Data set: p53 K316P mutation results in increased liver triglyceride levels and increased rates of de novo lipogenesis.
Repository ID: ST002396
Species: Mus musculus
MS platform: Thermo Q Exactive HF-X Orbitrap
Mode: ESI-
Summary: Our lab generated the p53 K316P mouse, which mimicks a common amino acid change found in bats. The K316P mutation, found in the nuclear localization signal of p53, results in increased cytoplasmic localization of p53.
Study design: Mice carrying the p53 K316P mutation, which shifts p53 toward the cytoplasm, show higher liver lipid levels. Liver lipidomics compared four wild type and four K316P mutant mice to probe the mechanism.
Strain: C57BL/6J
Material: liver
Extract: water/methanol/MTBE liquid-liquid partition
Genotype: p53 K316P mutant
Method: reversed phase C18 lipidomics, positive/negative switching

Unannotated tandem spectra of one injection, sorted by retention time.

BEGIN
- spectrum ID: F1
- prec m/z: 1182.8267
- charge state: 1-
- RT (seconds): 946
mass | norm. int. [%]
155.082 | 100
197.130 | 71
401.118 | 68
472.675 | 64
1111.919 | 82
END

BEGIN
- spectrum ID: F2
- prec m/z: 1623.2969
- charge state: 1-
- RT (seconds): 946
mass | norm. int. [%]
197.744 | 15
215.657 | 28
215.681 | 100
228.238 | 16
240.297 | 20
302.230 | 21
417.285 | 16
498.446 | 16
602.277 | 20
634.325 | 17
END

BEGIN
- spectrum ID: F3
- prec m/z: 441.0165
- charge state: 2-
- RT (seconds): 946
mass | norm. int. [%]
60.717 | 7
60.961 | 4
96.959 | 12
217.208 | 16
217.229 | 5
227.373 | 5
299.506 | 5
441.017 | 100
END

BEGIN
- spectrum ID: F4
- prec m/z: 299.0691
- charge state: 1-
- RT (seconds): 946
mass | norm. int. [%]
52.945 | 5
65.978 | 4
66.048 | 4
97.990 | 4
203.244 | 5
213.014 | 8
217.192 | 13
228.988 | 5
232.984 | 6
245.172 | 5
250.993 | 5
253.255 | 5
256.993 | 8
257.022 | 100
278.985 | 47
299.068 | 48
END

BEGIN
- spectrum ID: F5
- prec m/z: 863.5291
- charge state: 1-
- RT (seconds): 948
mass | norm. int. [%]
97.136 | 28
135.976 | 34
213.015 | 100
302.186 | 40
357.812 | 33
786.460 | 35
END

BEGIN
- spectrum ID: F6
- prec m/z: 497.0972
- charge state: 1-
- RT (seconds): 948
mass | norm. int. [%]
89.941 | 6
171.984 | 10
195.024 | 7
207.155 | 6
213.014 | 100
257.004 | 8
302.193 | 7
360.821 | 6
497.096 | 50
END

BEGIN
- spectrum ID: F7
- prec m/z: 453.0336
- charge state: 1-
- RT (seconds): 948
mass | norm. int. [%]
50.936 | 8
53.006 | 7
61.007 | 18
84.002 | 7
112.985 | 11
143.011 | 31
147.978 | 8
151.914 | 8
193.247 | 7
213.014 | 54
229.195 | 7
302.235 | 13
453.036 | 100
END

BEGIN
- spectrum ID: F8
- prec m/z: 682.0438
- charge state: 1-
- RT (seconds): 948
mass | norm. int. [%]
53.966 | 20
61.001 | 37
61.005 | 39
100.026 | 20
143.011 | 34
287.684 | 25
453.035 | 100
529.467 | 22
682.048 | 32
END

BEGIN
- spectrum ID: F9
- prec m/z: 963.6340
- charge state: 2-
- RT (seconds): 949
mass | norm. int. [%]
138.953 | 19
140.309 | 19
210.017 | 100
227.202 | 79
326.840 | 17
549.712 | 21
1050.882 | 20
END

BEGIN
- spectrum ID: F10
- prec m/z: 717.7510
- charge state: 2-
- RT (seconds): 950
mass | norm. int. [%]
53.022 | 33
57.460 | 38
58.878 | 33
61.013 | 61
66.173 | 37
66.842 | 35
80.100 | 32
180.353 | 33
239.247 | 36
302.191 | 100
349.742 | 37
562.763 | 41
703.482 | 40
END

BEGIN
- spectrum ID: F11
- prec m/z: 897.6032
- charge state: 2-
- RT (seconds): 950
mass | norm. int. [%]
211.849 | 36
227.202 | 100
227.799 | 40
289.770 | 36
382.944 | 44
679.408 | 51
690.400 | 55
END

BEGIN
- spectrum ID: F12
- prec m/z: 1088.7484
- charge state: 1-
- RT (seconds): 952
mass | norm. int. [%]
95.104 | 14
155.082 | 31
186.125 | 33
197.129 | 56
216.037 | 82
256.203 | 30
282.182 | 15
338.215 | 15
391.760 | 16
410.823 | 16
508.351 | 28
737.526 | 17
893.617 | 61
932.658 | 27
1088.744 | 100
END

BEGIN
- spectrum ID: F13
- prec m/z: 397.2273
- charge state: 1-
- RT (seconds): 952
mass | norm. int. [%]
76.084 | 7
96.959 | 36
117.875 | 6
217.953 | 18
284.864 | 6
336.996 | 6
356.988 | 7
397.226 | 100
END

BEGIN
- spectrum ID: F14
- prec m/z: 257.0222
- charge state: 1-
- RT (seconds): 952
mass | norm. int. [%]
59.902 | 7
213.014 | 100
216.989 | 27
228.989 | 12
236.996 | 17
END

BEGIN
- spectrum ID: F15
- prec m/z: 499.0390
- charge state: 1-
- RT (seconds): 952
mass | norm. int. [%]
61.005 | 24
61.008 | 18
114.034 | 13
123.837 | 17
213.014 | 21
453.031 | 100
END

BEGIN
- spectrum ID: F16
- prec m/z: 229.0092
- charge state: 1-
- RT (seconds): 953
mass | norm. int. [%]
229.009 | 100
END

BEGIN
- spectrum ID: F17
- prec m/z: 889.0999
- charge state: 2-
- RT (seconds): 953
mass | norm. int. [%]
199.171 | 15
227.201 | 100
235.404 | 12
243.669 | 10
257.542 | 10
292.955 | 12
302.192 | 20
403.026 | 12
652.392 | 25
774.499 | 18
END

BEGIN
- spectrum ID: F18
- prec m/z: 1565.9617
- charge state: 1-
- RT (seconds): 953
mass | norm. int. [%]
158.582 | 33
192.408 | 33
260.398 | 36
281.660 | 35
302.189 | 100
545.539 | 35
1276.594 | 38
END

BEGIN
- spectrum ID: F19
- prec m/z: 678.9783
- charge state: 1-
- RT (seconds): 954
mass | norm. int. [%]
60.760 | 5
75.204 | 4
79.226 | 3
118.646 | 3
128.731 | 4
143.741 | 3
150.219 | 3
166.992 | 100
216.503 | 17
314.986 | 16
678.977 | 12
END

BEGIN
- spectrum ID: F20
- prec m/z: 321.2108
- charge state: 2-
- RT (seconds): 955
mass | norm. int. [%]
51.658 | 2
61.012 | 4
61.015 | 4
71.844 | 2
91.662 | 2
96.959 | 39
110.443 | 2
125.912 | 2
125.986 | 2
143.853 | 2
150.476 | 2
156.033 | 2
190.459 | 3
204.989 | 2
218.171 | 2
245.848 | 2
252.762 | 3
252.989 | 3
254.986 | 6
272.998 | 3
280.986 | 2
297.475 | 3
300.991 | 8
302.186 | 8
321.210 | 100
END

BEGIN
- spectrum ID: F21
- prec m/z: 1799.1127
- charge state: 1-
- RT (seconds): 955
mass | norm. int. [%]
133.311 | 44
158.925 | 100
181.678 | 50
263.819 | 44
288.346 | 43
448.209 | 57
1535.104 | 63
1704.953 | 64
END

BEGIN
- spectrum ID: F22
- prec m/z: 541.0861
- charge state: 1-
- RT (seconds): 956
mass | norm. int. [%]
59.059 | 4
76.976 | 3
93.892 | 3
144.964 | 4
195.024 | 7
213.014 | 87
231.024 | 5
257.005 | 4
497.096 | 100
497.179 | 6
END

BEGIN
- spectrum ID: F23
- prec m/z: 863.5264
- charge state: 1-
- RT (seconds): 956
mass | norm. int. [%]
85.951 | 42
196.191 | 37
213.013 | 80
218.947 | 100
711.768 | 39
832.541 | 44
END

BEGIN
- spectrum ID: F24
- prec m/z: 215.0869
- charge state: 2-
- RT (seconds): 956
mass | norm. int. [%]
60.651 | 21
63.773 | 16
100.630 | 17
116.995 | 20
123.937 | 15
125.873 | 27
128.995 | 28
155.396 | 15
166.992 | 65
182.857 | 15
194.987 | 100
195.006 | 26
218.939 | 24
END

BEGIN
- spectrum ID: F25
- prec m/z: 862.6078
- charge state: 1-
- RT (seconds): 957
mass | norm. int. [%]
76.927 | 41
111.867 | 37
134.823 | 48
213.015 | 100
217.199 | 90
217.223 | 78
218.276 | 39
313.974 | 48
334.693 | 47
749.753 | 47
815.445 | 46
END

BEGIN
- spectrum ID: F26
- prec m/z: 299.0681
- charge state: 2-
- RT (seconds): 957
mass | norm. int. [%]
52.664 | 4
52.730 | 4
57.082 | 5
61.004 | 6
61.007 | 7
81.927 | 4
92.994 | 5
95.087 | 4
106.394 | 5
157.517 | 5
172.797 | 5
193.858 | 4
198.457 | 4
213.015 | 10
232.985 | 6
238.995 | 8
250.342 | 5
250.718 | 5
250.995 | 5
253.254 | 5
257.022 | 100
257.053 | 6
268.486 | 4
278.984 | 50
299.068 | 50
END

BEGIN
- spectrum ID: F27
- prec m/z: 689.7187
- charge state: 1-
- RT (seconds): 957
mass | norm. int. [%]
57.892 | 61
61.002 | 85
61.004 | 95
71.091 | 57
689.716 | 100
END

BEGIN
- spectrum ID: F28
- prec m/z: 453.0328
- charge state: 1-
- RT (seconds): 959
mass | norm. int. [%]
61.006 | 18
69.880 | 7
112.984 | 10
129.920 | 7
143.010 | 33
201.983 | 8
213.014 | 56
453.036 | 100
END

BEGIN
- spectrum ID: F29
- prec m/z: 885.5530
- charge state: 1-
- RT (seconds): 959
mass | norm. int. [%]
142.847 | 98
153.087 | 98
617.496 | 82
642.640 | 80
646.134 | 100
END

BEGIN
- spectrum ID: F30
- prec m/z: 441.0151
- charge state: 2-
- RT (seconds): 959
mass | norm. int. [%]
52.758 | 5
61.010 | 9
74.942 | 5
83.827 | 5
96.959 | 9
99.426 | 5
178.375 | 6
302.239 | 11
441.017 | 100
END

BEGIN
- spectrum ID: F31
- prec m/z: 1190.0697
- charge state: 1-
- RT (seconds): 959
mass | norm. int. [%]
91.432 | 42
152.044 | 43
218.911 | 43
218.931 | 100
END

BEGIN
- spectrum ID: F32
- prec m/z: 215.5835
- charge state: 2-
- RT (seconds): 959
mass | norm. int. [%]
54.036 | 31
57.961 | 33
58.944 | 30
60.653 | 36
125.872 | 40
128.995 | 45
159.788 | 33
166.992 | 96
194.987 | 100
195.006 | 52
197.117 | 38
218.920 | 82
226.203 | 29
END

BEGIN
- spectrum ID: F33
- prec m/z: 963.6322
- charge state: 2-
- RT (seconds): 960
mass | norm. int. [%]
136.468 | 18
160.193 | 21
210.017 | 83
225.183 | 17
227.202 | 100
302.240 | 36
325.373 | 18
378.338 | 19
384.165 | 18
849.017 | 30
963.629 | 27
1356.987 | 20
1433.459 | 20
1579.042 | 21
END

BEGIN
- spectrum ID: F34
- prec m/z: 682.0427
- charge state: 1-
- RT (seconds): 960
mass | norm. int. [%]
61.010 | 72
123.023 | 38
139.883 | 38
143.164 | 40
213.014 | 86
453.033 | 100
682.042 | 36
END

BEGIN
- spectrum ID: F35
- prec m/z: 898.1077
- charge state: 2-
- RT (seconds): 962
mass | norm. int. [%]
227.202 | 100
228.204 | 23
275.695 | 19
302.234 | 33
497.705 | 21
548.298 | 25
623.847 | 21
670.407 | 25
679.913 | 24
783.504 | 23
784.487 | 29
END

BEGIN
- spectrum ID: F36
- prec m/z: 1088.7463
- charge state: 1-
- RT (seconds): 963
mass | norm. int. [%]
81.980 | 28
100.025 | 26
101.071 | 37
143.118 | 83
144.102 | 28
155.082 | 89
186.125 | 77
197.129 | 100
256.204 | 59
469.854 | 28
500.673 | 29
508.349 | 34
631.825 | 27
676.854 | 36
799.581 | 29
866.060 | 31
866.256 | 31
893.630 | 50
925.748 | 28
1023.102 | 37
1088.732 | 40
END

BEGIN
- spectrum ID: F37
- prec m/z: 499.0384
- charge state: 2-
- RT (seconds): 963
mass | norm. int. [%]
60.686 | 24
71.356 | 15
75.595 | 14
89.538 | 15
119.240 | 13
121.011 | 13
125.096 | 13
131.012 | 13
134.342 | 13
157.174 | 12
159.428 | 12
217.947 | 45
235.047 | 17
453.033 | 100
470.882 | 13
END

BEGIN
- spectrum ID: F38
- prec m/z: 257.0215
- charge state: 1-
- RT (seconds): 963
mass | norm. int. [%]
60.962 | 20
74.024 | 10
213.014 | 100
214.942 | 74
216.990 | 27
228.989 | 15
236.996 | 16
END

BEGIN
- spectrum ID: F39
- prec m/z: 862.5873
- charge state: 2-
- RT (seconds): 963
mass | norm. int. [%]
61.003 | 100
112.278 | 41
113.704 | 38
131.543 | 37
146.281 | 36
157.131 | 53
190.404 | 45
213.014 | 91
223.862 | 42
302.189 | 86
327.286 | 47
754.051 | 45
844.530 | 46
END

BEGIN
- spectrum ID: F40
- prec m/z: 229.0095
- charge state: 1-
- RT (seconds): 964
mass | norm. int. [%]
229.009 | 100
END

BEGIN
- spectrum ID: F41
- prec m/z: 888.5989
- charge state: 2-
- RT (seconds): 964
mass | norm. int. [%]
124.091 | 13
162.980 | 14
227.202 | 100
652.391 | 20
703.079 | 17
768.560 | 15
888.603 | 24
970.795 | 14
1227.634 | 15
END

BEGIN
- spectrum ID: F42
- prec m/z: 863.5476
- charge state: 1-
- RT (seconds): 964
mass | norm. int. [%]
65.890 | 29
71.907 | 27
115.126 | 22
213.015 | 60
217.242 | 100
233.764 | 23
289.260 | 23
302.235 | 33
783.964 | 29
END

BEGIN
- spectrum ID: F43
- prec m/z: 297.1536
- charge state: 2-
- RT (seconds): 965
mass | norm. int. [%]
60.714 | 4
64.013 | 2
71.382 | 2
85.407 | 2
92.927 | 2
97.006 | 2
144.964 | 2
145.334 | 2
183.011 | 10
183.139 | 2
184.019 | 3
199.678 | 2
217.233 | 8
228.988 | 3
248.994 | 2
254.013 | 3
256.026 | 2
256.984 | 7
276.988 | 11
297.153 | 100
END

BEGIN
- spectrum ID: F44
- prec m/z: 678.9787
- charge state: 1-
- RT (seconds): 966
mass | norm. int. [%]
62.974 | 4
86.953 | 4
127.957 | 4
166.992 | 100
218.233 | 5
302.194 | 6
314.986 | 19
375.427 | 5
444.374 | 4
478.806 | 5
559.170 | 4
678.979 | 13
END

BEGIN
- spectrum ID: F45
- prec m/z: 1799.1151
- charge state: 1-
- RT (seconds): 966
mass | norm. int. [%]
158.925 | 58
186.583 | 25
216.879 | 45
216.904 | 100
240.470 | 27
450.936 | 30
572.579 | 30
1508.778 | 34
END

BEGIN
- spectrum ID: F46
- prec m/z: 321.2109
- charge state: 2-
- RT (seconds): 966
mass | norm. int. [%]
50.645 | 2
56.236 | 3
61.006 | 6
96.959 | 48
104.578 | 3
166.996 | 3
204.987 | 2
216.990 | 3
252.990 | 4
254.987 | 8
280.985 | 5
321.211 | 100
END

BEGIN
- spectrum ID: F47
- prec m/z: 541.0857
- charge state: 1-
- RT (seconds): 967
mass | norm. int. [%]
182.185 | 2
195.023 | 10
199.182 | 3
208.866 | 2
213.014 | 65
257.004 | 3
302.193 | 4
332.739 | 3
375.039 | 3
385.964 | 3
389.789 | 3
497.096 | 100
END

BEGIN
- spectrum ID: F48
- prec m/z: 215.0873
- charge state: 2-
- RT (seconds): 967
mass | norm. int. [%]
60.745 | 27
60.748 | 17
69.170 | 14
116.994 | 16
125.872 | 18
126.270 | 15
128.995 | 24
151.445 | 15
153.128 | 19
166.992 | 76
182.858 | 34
194.987 | 100
195.006 | 36
216.695 | 61
234.542 | 15
END

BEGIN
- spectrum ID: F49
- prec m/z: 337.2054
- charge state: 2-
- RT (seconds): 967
mass | norm. int. [%]
60.623 | 4
60.746 | 5
90.446 | 3
95.157 | 4
96.959 | 33
98.885 | 3
165.149 | 3
216.683 | 14
256.983 | 4
276.991 | 3
296.996 | 7
316.980 | 19
337.206 | 100
END

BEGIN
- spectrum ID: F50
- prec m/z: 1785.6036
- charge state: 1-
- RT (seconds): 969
mass | norm. int. [%]
136.214 | 66
140.547 | 51
162.541 | 54
182.936 | 60
212.672 | 65
302.181 | 100
318.822 | 66
1347.365 | 68
1680.489 | 69
END

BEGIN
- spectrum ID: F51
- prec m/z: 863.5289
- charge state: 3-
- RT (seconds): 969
mass | norm. int. [%]
435.023 | 100
1947.929 | 80
END
